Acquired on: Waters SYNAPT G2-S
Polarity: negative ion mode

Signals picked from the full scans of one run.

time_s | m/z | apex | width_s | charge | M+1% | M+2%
181 | 114.988 | 2.4e2 | 111 | - | - | -
181 | 176.960 | 2.2e2 | 93 | - | - | -
181 | 1017.658 | 1.7e2 | 110 | - | - | -
181 | 186.035 | 1.7e2 | 41 | - | - | -
181 | 209.095 | 1.5e2 | 35 | - | - | -
181 | 1065.648 | 1.5e2 | 46 | - | - | -
181 | 257.213 | 1.4e2 | 20 | - | - | -
181 | 270.989 | 1.2e2 | 37 | - | - | -
184 | 219.175 | 4.0e2 | 203 | - | - | -
184 | 144.923 | 1.7e2 | 52 | - | - | -
184 | 377.085 | 1.7e2 | 90 | - | - | -
184 | 431.193 | 1.6e2 | 34 | - | - | -
184 | 295.179 | 1.6e2 | 29 | - | - | -
184 | 145.050 | 1.4e2 | 40 | - | - | -
187 | 166.925 | 2.0e2 | 35 | - | - | -
187 | 281.104 | 1.8e2 | 32 | - | - | -
187 | 130.983 | 1.5e2 | 20 | - | - | -
187 | 451.214 | 1.3e2 | 46 | - | - | -
187 | 441.301 | 1.3e2 | 32 | - | - | -
187 | 287.149 | 1.3e2 | 26 | - | - | -
190 | 398.232 | 2.0e2 | 49 | - | - | -
190 | 229.144 | 2.0e2 | 18 | - | - | -
190 | 351.188 | 1.9e2 | 38 | - | - | -
190 | 270.211 | 1.6e2 | 26 | - | - | -
190 | 255.197 | 1.3e2 | 23 | - | - | -
193 | 967.662 | 3.4e2 | 64 | - | - | -
193 | 385.191 | 2.7e2 | 15 | - | - | -
193 | 219.102 | 2.4e2 | 99 | - | - | -
193 | 387.285 | 2.0e2 | 174 | - | - | -
193 | 350.124 | 1.6e2 | 64 | - | - | -
193 | 341.159 | 1.6e2 | 46 | - | - | -
193 | 738.482 | 1.6e2 | 32 | - | - | -
193 | 378.156 | 1.5e2 | 29 | - | - | -
193 | 223.006 | 1.5e2 | 84 | - | - | -
193 | 251.130 | 1.3e2 | 12 | - | - | -
193 | 161.892 | 1.2e2 | 21 | - | - | -
196 | 379.269 | 2.2e2 | 32 | - | - | -
196 | 197.992 | 2.0e2 | 171 | - | - | -
196 | 353.140 | 1.7e2 | 111 | - | - | -
199 | 258.054 | 2.6e2 | 99 | - | - | -
